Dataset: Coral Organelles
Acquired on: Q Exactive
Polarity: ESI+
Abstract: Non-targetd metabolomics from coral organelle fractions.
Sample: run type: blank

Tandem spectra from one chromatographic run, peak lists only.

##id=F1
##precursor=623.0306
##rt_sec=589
# Ion m/z,Int.
393.9670,35
413.9804,17
415.9689,15
455.9797,18
475.9846,23
477.9859,41
540.0007,100
540.9960,14
558.0132,26
623.0318,66
$$$$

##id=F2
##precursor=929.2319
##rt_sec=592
# Ion m/z,Int.
223.0578,12
285.0078,16
300.0550,18
355.0639,29
356.0609,22
357.0691,32
359.0322,17
373.0930,11
429.0815,11
929.2181,100
$$$$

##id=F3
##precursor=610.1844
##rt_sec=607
# Ion m/z,Int.
167.0550,40
239.0916,100
240.0958,32
285.0083,62
286.0096,29
299.0598,61
355.0684,95
356.0674,27
357.0735,31
418.9948,26
$$$$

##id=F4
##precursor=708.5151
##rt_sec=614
# Ion m/z,Int.
383.1315,10
439.1903,21
495.2632,100
496.2561,17
551.3242,85
552.3239,50
607.3817,67
608.3811,44
663.4341,41
664.4608,20
$$$$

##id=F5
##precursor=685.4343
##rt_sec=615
# Ion m/z,Int.
685.4355,100
$$$$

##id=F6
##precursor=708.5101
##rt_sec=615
# Ion m/z,Int.
439.2020,18
495.2648,100
496.2698,26
551.3274,83
552.3300,29
553.3355,5
607.3892,67
608.3926,25
663.4555,41
664.4628,16
$$$$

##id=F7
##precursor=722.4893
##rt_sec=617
# Ion m/z,Int.
158.9675,6
439.2034,6
495.2656,27
496.2622,8
551.3274,24
552.3362,17
607.3935,15
663.4644,10
664.4474,7
685.4378,100
$$$$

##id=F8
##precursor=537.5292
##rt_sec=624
# Ion m/z,Int.
184.8866,5
209.0727,6
281.2952,22
282.2786,100
283.2834,15
299.3077,22
363.7883,6
381.8077,6
408.7917,6
426.8008,11
$$$$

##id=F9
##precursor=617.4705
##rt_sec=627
# Ion m/z,Int.
128.0251,5
158.9751,4
184.9004,5
353.1334,4
559.4132,6
559.5179,100
560.4559,4
560.5130,15
561.5125,6
615.5920,12
$$$$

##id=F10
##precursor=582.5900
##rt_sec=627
# Ion m/z,Int.
281.2960,18
282.2785,100
283.2815,21
284.2882,2
299.3044,32
300.3048,3
537.5335,5
$$$$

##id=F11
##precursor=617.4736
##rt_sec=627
# Ion m/z,Int.
184.9807,6
217.1052,6
226.9447,7
321.1677,6
559.4335,7
559.5166,100
560.5248,41
561.5175,6
615.5621,8
615.6133,9
$$$$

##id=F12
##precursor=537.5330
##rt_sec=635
# Ion m/z,Int.
176.0622,9
191.0130,7
281.2993,14
282.2776,100
283.2766,25
299.3146,28
336.7961,8
381.8029,8
415.7954,10
471.7804,7
$$$$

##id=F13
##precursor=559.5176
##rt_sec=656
# Ion m/z,Int.
158.9627,8
176.0663,9
216.9217,11
297.8830,6
304.9966,7
321.0846,7
367.7523,8
368.1742,7
427.1651,7
559.5142,100
$$$$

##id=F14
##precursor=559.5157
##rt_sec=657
# Ion m/z,Int.
157.0292,7
158.9678,15
169.0877,6
178.0765,6
205.0460,8
216.9274,10
226.9584,9
235.1153,8
318.1156,6
559.5147,100
$$$$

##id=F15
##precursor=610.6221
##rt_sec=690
# Ion m/z,Int.
162.0566,8
281.2954,19
282.2771,89
283.2844,25
299.3022,43
309.3260,20
310.3083,100
311.3111,10
327.3378,60
328.3324,8
$$$$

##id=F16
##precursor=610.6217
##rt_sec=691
# Ion m/z,Int.
281.2942,12
282.2791,100
283.2837,17
299.3009,30
300.3107,9
309.3297,22
310.3095,80
311.3133,19
327.3355,33
565.5700,15
$$$$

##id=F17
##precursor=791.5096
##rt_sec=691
# Ion m/z,Int.
133.0698,8
158.9396,7
158.9672,11
217.1072,7
226.9527,53
398.8253,7
413.2204,7
587.4742,8
587.5430,100
588.5442,41
$$$$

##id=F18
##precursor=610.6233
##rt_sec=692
# Ion m/z,Int.
281.2948,32
282.2772,96
283.2826,28
299.3049,29
300.3065,8
309.3267,17
310.3091,100
311.3126,17
327.3324,33
565.5611,16
$$$$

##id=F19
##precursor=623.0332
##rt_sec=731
# Ion m/z,Int.
290.9204,15
393.9681,29
413.9778,15
415.9671,15
455.9901,38
475.9879,17
477.9907,26
540.0058,100
558.0208,29
623.0323,95
$$$$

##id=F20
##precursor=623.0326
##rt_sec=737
# Ion m/z,Int.
351.9576,26
393.9686,43
413.9776,14
455.9875,22
475.9931,27
477.9884,39
540.0082,100
541.0110,13
558.0172,35
623.0337,92
$$$$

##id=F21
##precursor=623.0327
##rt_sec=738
# Ion m/z,Int.
351.9582,15
393.9701,27
415.9698,14
455.9873,23
475.9991,18
477.9881,44
540.0059,100
541.0098,14
558.0165,34
623.0295,82
$$$$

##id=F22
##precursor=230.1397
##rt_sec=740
# Ion m/z,Int.
107.0582,12
118.9466,5
124.0865,33
148.0860,16
149.0844,19
150.9539,7
189.1121,20
190.1112,6
213.1084,4
230.1383,100
$$$$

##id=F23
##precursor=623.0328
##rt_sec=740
# Ion m/z,Int.
393.9676,23
413.9740,15
415.9716,18
455.9849,16
475.9960,25
477.9886,35
540.0060,100
541.0098,13
558.0131,32
623.0332,99
$$$$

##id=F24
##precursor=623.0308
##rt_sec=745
# Ion m/z,Int.
331.9508,12
393.9696,26
413.9755,17
415.9711,17
455.9858,22
475.9921,24
477.9891,49
540.0050,100
558.0169,34
623.0331,96
$$$$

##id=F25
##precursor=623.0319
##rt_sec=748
# Ion m/z,Int.
331.9522,13
393.9698,22
413.9755,14
415.9730,14
455.9865,20
475.9933,22
477.9886,44
540.0062,100
558.0171,33
623.0312,79
$$$$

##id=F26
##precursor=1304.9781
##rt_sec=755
# Ion m/z,Int.
622.0330,8
683.9504,12
685.9497,5
701.9589,100
702.9651,16
703.9606,46
704.9660,6
711.9475,6
724.9723,4
1304.9834,19
$$$$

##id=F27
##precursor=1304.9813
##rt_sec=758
# Ion m/z,Int.
683.9456,15
685.9490,7
701.9640,100
702.9631,13
703.9620,34
704.9662,4
711.9567,6
724.9845,4
726.9809,5
1304.9840,13
$$$$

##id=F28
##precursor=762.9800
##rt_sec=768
# Ion m/z,Int.
540.0123,29
598.0148,13
602.0204,44
675.9667,15
677.9108,13
677.9663,100
678.9631,19
695.9816,54
721.9578,66
739.9720,44
$$$$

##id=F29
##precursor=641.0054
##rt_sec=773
# Ion m/z,Int.
121.0335,13
424.6876,14
503.7375,15
517.9658,12
601.9528,19
602.0192,100
603.0359,30
$$$$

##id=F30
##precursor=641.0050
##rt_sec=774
# Ion m/z,Int.
98.9708,14
266.9145,22
358.9799,16
473.4193,15
506.9636,13
508.7604,14
602.0273,100
603.0444,24
622.0266,16
$$$$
